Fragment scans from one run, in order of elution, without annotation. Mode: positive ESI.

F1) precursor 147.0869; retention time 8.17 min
strong (>30%): 132.0690 131.0609
medium (5-30%): 119.0607 133.0714

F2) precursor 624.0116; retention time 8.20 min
strong (>30%): 622.0294
medium (5-30%): 540.0103
weak (<5%): 558.0164 475.9962 413.9765 541.0143

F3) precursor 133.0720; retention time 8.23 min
strong (>30%): 133.0758 92.0480
medium (5-30%): 131.0648 118.0535 100.9929
weak (<5%): 93.0515 116.0639 57.9841

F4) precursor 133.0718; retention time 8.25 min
strong (>30%): 92.0487 118.0540
medium (5-30%): 90.9761 119.0633 131.0611 79.8852 117.0429 93.0573 96.0354 107.0713

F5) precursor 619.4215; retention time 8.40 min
strong (>30%): 540.0098
medium (5-30%): 477.9784 475.9911 413.9785 558.0195 478.9808 311.9565 351.9698 331.9657 395.9645 391.9870 457.2701 615.5893 415.9623 248.9894 469.9479 147.0872 379.8704

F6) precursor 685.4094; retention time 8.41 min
strong (>30%): 641.0891 505.0358 278.8966 416.0635 341.0205 387.9430 555.4133 184.9223 222.9693 554.8558 205.0360 287.2102 445.8562 129.9852 533.0174 104.9914 344.8318 443.9331

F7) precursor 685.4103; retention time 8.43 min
strong (>30%): 368.2134 341.1821 496.2735 517.7891 320.1039 453.1542 293.9983 401.9401 423.0572 291.0005 301.9016 582.3757 555.0198 358.1445 377.8341 128.9602 185.8917 422.8977

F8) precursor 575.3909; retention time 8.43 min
strong (>30%): 267.2806 266.9426 519.0660 129.9965 268.9934 293.0088 506.3908 573.5268 266.8952 280.8994 327.8890 295.7827 187.0077 310.9099 534.4278 184.8871 298.3636 250.0257

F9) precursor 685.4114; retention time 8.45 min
strong (>30%): 357.1495 358.1443 119.0545 141.9688
medium (5-30%): 509.1872 375.1488 439.1612 612.7258 351.1829 478.0609 664.0394 147.1064 363.1636 509.0212 291.2042 368.8664 184.8953 359.1954

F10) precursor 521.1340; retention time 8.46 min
strong (>30%): 357.1460 358.1488
medium (5-30%): 331.0692 439.1364 519.2520 146.9834 344.9760 341.0133 414.2526 517.3912 375.1512 387.1251 519.3902 409.1405 169.0220 518.3796 164.9133 347.8630

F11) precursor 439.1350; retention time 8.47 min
strong (>30%): 357.1483 358.1516
medium (5-30%): 359.1419 352.6786 184.9250 328.9953 392.1531 165.1355 300.0731 323.1102 336.1393 303.1883 354.1253 154.0063 271.1142 291.0412 375.1529 437.2609

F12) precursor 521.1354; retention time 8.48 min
strong (>30%): 357.1473
medium (5-30%): 375.1684 359.1469 184.9882 269.0814 104.9948 166.9702 191.0293 312.1067 253.7466 307.0404 440.1389 327.8817 360.2060 361.1653 275.9488 387.1561 519.3333

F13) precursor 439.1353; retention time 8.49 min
strong (>30%): 357.1469 358.1473
medium (5-30%): 359.1552 353.6839 256.1216 436.1223 276.9737 435.1801 360.1607 373.1369 101.0409 262.1347 323.1423 375.1655 374.4248 415.1311 423.1839 268.9966

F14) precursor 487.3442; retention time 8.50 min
strong (>30%): 365.1442 347.9147 446.2090 442.1061 258.0027 258.9874 217.0906 410.1383 447.0873 262.9935 421.9208 485.0980 467.0383 364.8403 465.0864 244.9484 443.1855 141.9569

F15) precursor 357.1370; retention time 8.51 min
strong (>30%): 237.0181 227.0250 255.0554 103.0820 239.0186 232.9274 215.0182 238.0173 355.0904 255.0816 229.0186 257.0485 258.0569 217.1199 213.0035 184.8952 313.2318 222.9990

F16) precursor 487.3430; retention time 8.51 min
strong (>30%): 365.1444 129.9897 195.0576 474.0083 299.0612 225.0974 467.1064 456.2835 184.8808 303.1121 264.9416 298.8308 358.1557 468.1256 304.1655 320.8087 428.1389 191.0430

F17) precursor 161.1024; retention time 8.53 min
strong (>30%): 132.0683
medium (5-30%): 131.0612 145.0747 104.0483 121.0896 101.9785 146.0869 92.0471 133.0685 129.0934 128.0764
weak (<5%): 119.0631 120.0785 145.0992

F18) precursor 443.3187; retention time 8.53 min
strong (>30%): 359.1436 357.1429 354.1852 343.2162 432.9137 281.0859 202.9682 213.0079 232.8060 146.0950 203.0164 289.7669 358.1487 145.9580 171.1354 240.9252 278.8898 344.8095

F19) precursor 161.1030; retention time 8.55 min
strong (>30%): 132.0690 131.0597
medium (5-30%): 145.0780 119.0587 133.0695 146.0893 133.0886 147.0939 87.0270 110.1259 134.0966 159.0887 98.9747 134.0753 108.0696 120.0590 148.1042 145.0370

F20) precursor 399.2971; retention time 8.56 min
strong (>30%): 357.1481 358.1519 375.1544 251.9728
medium (5-30%): 212.9182 237.0164 347.9928 177.1660 276.1108 359.1505 229.1734 345.7484 301.2215 184.8882 378.0410 149.0180 227.0231 390.0508

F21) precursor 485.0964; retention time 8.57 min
strong (>30%): 340.3162 465.0461 211.9879 121.0679 482.8166 224.0792 227.0292 301.0477 353.9237 359.0185 355.0694 465.2866 299.0581 315.0685 340.8703 483.3323 223.0141 457.6699

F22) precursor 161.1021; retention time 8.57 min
strong (>30%): 132.0693 145.0760 131.0614
medium (5-30%): 146.0835 134.0593 144.0855 133.0756 119.0849 120.0613 126.0591 145.1042 119.0580 73.0082 50.9995 131.9196

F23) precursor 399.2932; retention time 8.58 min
strong (>30%): 357.1457 378.0432 379.0685 252.0393 251.0553 352.6940 126.9627 312.3038 358.1530 376.0817 390.0576 294.1198
medium (5-30%): 203.1725 272.1567 397.6583 393.4660 128.9513 267.1541

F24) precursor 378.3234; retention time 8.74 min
strong (>30%): 255.0722 175.1571 299.1675 213.9957 104.9906 111.1214 253.2173 290.1599 235.0230 297.1074 129.9828 185.8887 307.0471 213.0223 363.2122 222.0140 287.0751 215.1201

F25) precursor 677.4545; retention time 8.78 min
strong (>30%): 186.9939 607.3983 495.2672 500.8927 321.0866 348.1484 321.1900 465.0416 188.0179 371.1842 447.8235 533.8441 617.4056 551.3350 589.6494 339.9270 372.7106 560.8818

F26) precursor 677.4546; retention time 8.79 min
strong (>30%): 269.0037 186.9955 266.8953 495.2782 187.0213 247.2039 295.0070 439.2032 228.9808 533.0819 607.3672 320.0961 499.8165 495.2465 104.9919 645.6086
medium (5-30%): 184.9061 264.9620

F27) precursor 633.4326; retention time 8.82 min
strong (>30%): 117.1376 253.9812 207.0541 386.9724 268.0680 353.3363 552.1752 180.9551 551.1031 175.1389 184.9007 164.9235 186.9947 269.0024 469.8742 304.9705 428.8523 509.0300

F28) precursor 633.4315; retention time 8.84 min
strong (>30%): 187.0066 388.6877 162.9172 554.0273 301.1386 494.8412 371.1576 260.0127 631.3486 263.9846 471.9587 559.0657 297.3101 432.8355 551.1117 553.1082 627.4175 390.3282

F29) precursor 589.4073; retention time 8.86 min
strong (>30%): 587.5457
medium (5-30%): 327.3459 396.9409 324.8931 365.9279 548.9096 182.9053 277.1926 407.8305 512.7161 269.0001 463.0203 262.9915 310.3157 338.3600 586.5396 475.0573 587.8455

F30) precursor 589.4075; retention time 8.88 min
strong (>30%): 587.5458
medium (5-30%): 335.1085 371.1524 485.1349 126.0166 310.3162 426.2578 512.1306 587.1558 286.9980 466.7458 253.9844 485.0604 309.3271 300.9143 390.8352 562.7109 106.9933

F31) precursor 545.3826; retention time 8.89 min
strong (>30%): 419.9177 380.9560 428.8439 543.1376 136.0072 355.2264 137.9132 269.0064 403.4006 464.0772 172.9745 359.0177 186.9723 186.9946 421.8433 502.0906 357.1562 543.3370

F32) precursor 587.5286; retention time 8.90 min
strong (>30%): 304.9776 542.5215 259.0258 421.9331 285.8536 179.0022 342.9695 173.9383 269.0042 568.8787 271.0880 344.9980 388.1663 469.0727 345.1569 345.9697 479.9757 512.2704

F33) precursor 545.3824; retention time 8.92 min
strong (>30%): 543.1445 405.2041 164.9184 366.8983 242.8461 133.9809 277.0732 390.8116 239.1539 258.0220 483.4457 503.3393 426.8986 249.1211 306.9396 378.3254 443.9061 129.9875

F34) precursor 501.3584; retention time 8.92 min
strong (>30%): 371.9246 192.0284 173.0766 227.9979 313.0104 239.0279 186.9908 372.1697 443.4161 350.9631 429.3138 426.0731 499.1499 283.2708 300.8385 370.9010 396.8812 397.2576

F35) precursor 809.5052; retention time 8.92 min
strong (>30%): 147.0909
medium (5-30%): 148.0930 269.0038 566.1284 227.0620 565.1050 425.0517 186.9964 448.9059 163.0366 357.8813 228.9899 510.9433 583.8646 628.4739 315.1178 323.9975 665.9060

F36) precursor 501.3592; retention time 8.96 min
strong (>30%): 268.9999 104.9908 228.9898 267.0921 186.9968 77.0141 433.1891 172.9902 266.8874 420.2479 131.0576 394.2312 401.2308 475.1391 499.4963 324.1119 499.4363 164.9183

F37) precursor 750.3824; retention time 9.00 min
strong (>30%): 709.3790 710.3961 711.3810 712.3839
medium (5-30%): 709.4733 351.1681 244.9540 693.3465 660.5340 426.3770 528.7018 587.5753 186.9944 505.0093 277.8053 175.0364 402.9177 452.8709

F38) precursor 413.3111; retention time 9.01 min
strong (>30%): 371.1592 410.3401 303.1646 208.9902 137.1041 293.0430 389.1624 146.8220 325.3089 193.0770 186.9969 157.0818 259.7338 378.2171 145.9558 213.1388 267.0645 330.2484

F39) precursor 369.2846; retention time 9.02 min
strong (>30%): 222.9992 270.0579 253.1042 104.9929 241.0428 239.0218 209.1139 236.9817 269.0327 221.9344 301.0800 308.6980 134.0247 167.0783 195.9976 251.0363 310.3143 255.0657

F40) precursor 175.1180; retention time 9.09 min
strong (>30%): 132.0695
medium (5-30%): 131.0614 133.0725 145.0750 119.0615 146.0837

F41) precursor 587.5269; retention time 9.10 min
strong (>30%): 543.1497 141.0982 150.0686 237.1409 401.3585 448.7711 159.0713 187.0011 226.8742 399.1862 262.9801 345.2421 320.8695 376.0198 511.4064 421.1835 585.4514 244.9393

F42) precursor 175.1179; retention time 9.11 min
strong (>30%): 132.0689
medium (5-30%): 131.0610 145.0761 119.0597 133.0697 146.0848

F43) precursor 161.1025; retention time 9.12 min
strong (>30%): 132.0676 145.0775 146.0856 131.0595
medium (5-30%): 119.0581 147.0874 89.9037 104.0454 133.0824 159.0869 108.8462
weak (<5%): 126.9402 132.1023

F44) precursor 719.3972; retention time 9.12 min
strong (>30%): 371.1712 228.9818 453.1755
medium (5-30%): 434.2473 597.3907 273.7960 474.1947 354.2115 247.9203 443.2484 477.9000 556.8204 364.9696 618.0088 350.8508 551.3484 307.0823 392.9964

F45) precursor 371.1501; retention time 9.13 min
strong (>30%): 257.0526 213.0069 223.0019 251.0330 221.1174 265.0518 104.9878 184.8945
medium (5-30%): 221.0110 227.0141 309.1208 126.9581 225.0051 369.3286 212.1933 167.0911 368.4234 369.1201

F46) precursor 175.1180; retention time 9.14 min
strong (>30%): 132.0692
medium (5-30%): 131.0602 133.0717 145.0748 146.0844 119.0594
weak (<5%): 159.0928

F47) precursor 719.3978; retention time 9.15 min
strong (>30%): 371.1663 228.9845 272.8393
medium (5-30%): 609.4468 651.4323 372.1732 676.9223 184.8899 104.9908 552.1285 253.0250 579.8544 703.1018 239.0063 468.8877 559.8652 344.2045 433.0258

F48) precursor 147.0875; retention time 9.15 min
strong (>30%): 132.0691 131.0608
medium (5-30%): 133.0709 119.0627

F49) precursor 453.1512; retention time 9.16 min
strong (>30%): 371.1625 372.1677
medium (5-30%): 373.1641 319.1088 209.0564 368.3406 198.1360 111.1153 389.1802 288.9081 332.8773 104.9888 269.0067 367.0927 296.0806 104.1310 226.8734 357.1032

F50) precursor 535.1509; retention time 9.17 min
strong (>30%): 371.1617
medium (5-30%): 372.1671 389.1656 184.8866 453.1571 505.3134 250.8834 345.0648 454.3958 501.1380 360.0252 503.2771 533.3765 185.1659 269.9860 282.2803 268.9904 299.3126

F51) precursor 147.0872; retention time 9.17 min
strong (>30%): 132.0683 131.0613
medium (5-30%): 119.0611 133.0724
weak (<5%): 104.0500

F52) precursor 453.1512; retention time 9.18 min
strong (>30%): 371.1624
medium (5-30%): 372.1706 373.1620 311.2926 369.3568 371.2195 122.9835 217.0880 359.3012 114.0652 267.0660 187.1793 205.0875 414.2812 228.9118 299.0719 222.1449 225.9100

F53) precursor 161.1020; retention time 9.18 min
strong (>30%): 132.0685 131.0599 145.0727
medium (5-30%): 146.0825 119.0597 146.1011 147.0945 158.1006 105.0541 133.0730 108.0655 159.0921 111.9007 49.0402 104.0496

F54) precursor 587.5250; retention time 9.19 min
strong (>30%): 428.8441 363.1866 372.1864 104.9995 239.0772 351.0043 543.1434 187.9936 340.9218 561.8484 565.0062 327.9722 325.1477 585.5332 263.1328 525.9120 262.9906 266.9010

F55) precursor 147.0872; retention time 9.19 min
strong (>30%): 132.0689 131.0606
medium (5-30%): 133.0714 119.0591

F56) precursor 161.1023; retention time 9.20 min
strong (>30%): 132.0695 131.0608
medium (5-30%): 145.0767 119.0647 133.0700 146.0817 105.0520 159.0946 68.0994 62.9442 115.9847 148.0971 93.0631 92.0472 147.0993

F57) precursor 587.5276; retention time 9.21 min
strong (>30%): 543.1548 159.0821 585.5289 584.8788 585.3892 583.8362 307.1384 104.9867 391.4019 233.1221 584.3805 584.4762 425.1340 503.2906 545.1360 326.9539 397.1351 326.1597

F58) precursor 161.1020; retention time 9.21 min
strong (>30%): 132.0683
medium (5-30%): 131.0611 146.0856 145.0756 119.1152 143.0608 46.0252 119.0599 147.1016 133.0687 92.0471 54.9211 78.0139
weak (<5%): 104.0454 120.0634 159.0945 45.0362 96.8690

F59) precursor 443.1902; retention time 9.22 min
strong (>30%): 142.9359 363.2540 350.3597
medium (5-30%): 104.9928 376.4633 322.8673 148.0413 178.8082 295.1265 361.0407 257.0486 428.1196 389.2878 324.2588 366.1330 164.9260 438.1347 305.9509

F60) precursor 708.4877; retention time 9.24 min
strong (>30%): 663.4576 495.2682 551.3268 607.3945 664.4546 608.3961 552.3336 496.2680
medium (5-30%): 439.2066 665.4791 609.4088 385.1945 184.8872 150.8882 402.0239 440.1849 607.8180 631.1187

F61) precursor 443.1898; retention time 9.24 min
strong (>30%): 142.9381 363.2417 168.1389 353.1830 104.9969 139.0740 208.9585 173.0190 149.1296 162.1060 277.0665 323.2604 206.9940
medium (5-30%): 293.0565 282.8358 357.1442 441.3103 441.3456

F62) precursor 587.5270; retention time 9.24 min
strong (>30%): 584.8846 262.9776 238.0174 257.0419 585.3784 167.0499 266.8971 269.0032 159.0694 373.1562 415.2528 545.1555 255.0344 331.3079 476.9223 310.3106 104.9989 289.1107

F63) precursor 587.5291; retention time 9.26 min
strong (>30%): 543.1544 585.5197 273.1941 544.1310 474.2206 427.8109 164.0690 584.8882 501.3913 584.4026 398.9914 495.2565 447.2304 339.9898 341.9355 159.0794 236.9846 241.2588

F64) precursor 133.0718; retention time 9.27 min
strong (>30%): 92.0490 91.0539 105.0621 118.0541 121.0875 119.0479 119.0631 91.9727 104.0535 117.0429 131.0644 122.9326
medium (5-30%): 80.0310 109.9757

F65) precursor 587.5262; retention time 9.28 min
strong (>30%): 585.3983 184.9061 257.0471 227.9769 339.1686 104.9928 502.9601 328.0692 368.8930 186.9969 582.4718 584.3770 228.2171 584.1865 460.3067 502.3983 227.0230 266.9264

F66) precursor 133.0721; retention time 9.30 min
strong (>30%): 133.0759
medium (5-30%): 92.0489 131.0616 93.0516 77.0301 90.0547 125.9564 106.0634 121.0898 120.0831 119.0763
weak (<5%): 118.0499 107.9085

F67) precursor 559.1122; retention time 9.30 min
strong (>30%): 228.9910 225.0509 425.0598 359.0525 83.9601 267.0014 315.1816 395.1245 224.8920 357.0716 184.8865 259.1766 363.2245 393.9514 254.2509 359.0789 187.0106 270.0035

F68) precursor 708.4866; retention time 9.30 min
strong (>30%): 663.4503 607.3864 495.2659 551.3273 664.4531 608.4024 552.3323
medium (5-30%): 496.2659 439.2026 665.4542 439.2764 609.4069 467.2208 497.2762 480.4862 189.0558 362.8797 358.2955

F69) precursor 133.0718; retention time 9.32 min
strong (>30%): 121.0876 113.8656 118.0574 131.0577 92.0525 116.9719

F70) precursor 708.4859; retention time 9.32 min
strong (>30%): 551.3282 607.3937 663.4548 495.2719 664.4644 552.3403
medium (5-30%): 496.2692 608.3929 439.2047 609.3962 440.2059 497.2698 608.2537 669.9611 189.1705 363.1759 665.4597 272.0549

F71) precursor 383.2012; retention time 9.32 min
strong (>30%): 301.2131
medium (5-30%): 302.2162 104.9921 184.8921 212.8544 302.2774 251.0142 282.0807 133.0756 215.0038 173.1342 340.1693 265.0220 245.1198 270.2736 303.0500 209.1714 144.9293

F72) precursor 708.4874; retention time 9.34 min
strong (>30%): 607.3901 663.4556 495.2652 551.3264 608.3926 552.3336 664.4595
medium (5-30%): 496.2686 439.2070 665.4507 553.3328 554.3586 609.4222 607.2845
weak (<5%): 662.4320 120.0613 296.9025 440.2026

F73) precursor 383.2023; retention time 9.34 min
strong (>30%): 301.2139
medium (5-30%): 302.2146 237.0296 301.2615 133.0734 227.0203 142.9407 133.1055 327.1409 252.0741 256.0616 98.9688 255.0648
weak (<5%): 135.0027 186.9944 104.9936 381.2594 295.1234

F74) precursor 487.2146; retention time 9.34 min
strong (>30%): 323.1513 466.0635 266.8878 467.0575 459.7187 367.2831 173.0166 186.9998 319.2184 464.0051 476.0505 481.6945 485.3605 467.1159 475.0410 371.8824 465.0476 142.9372

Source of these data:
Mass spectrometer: impact
Preparation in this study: Sea surface water extracted on C18 or carbon solid phase; aerosol collected as sea spray; injections of 5-20 uL; reversed-phase LC on Bruker maXis Impact QTOF.
Extract: aerosol headspace collection
Material: sea spray aerosol
Method: injection 10 uL
Project: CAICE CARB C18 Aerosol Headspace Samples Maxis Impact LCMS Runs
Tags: CAICE
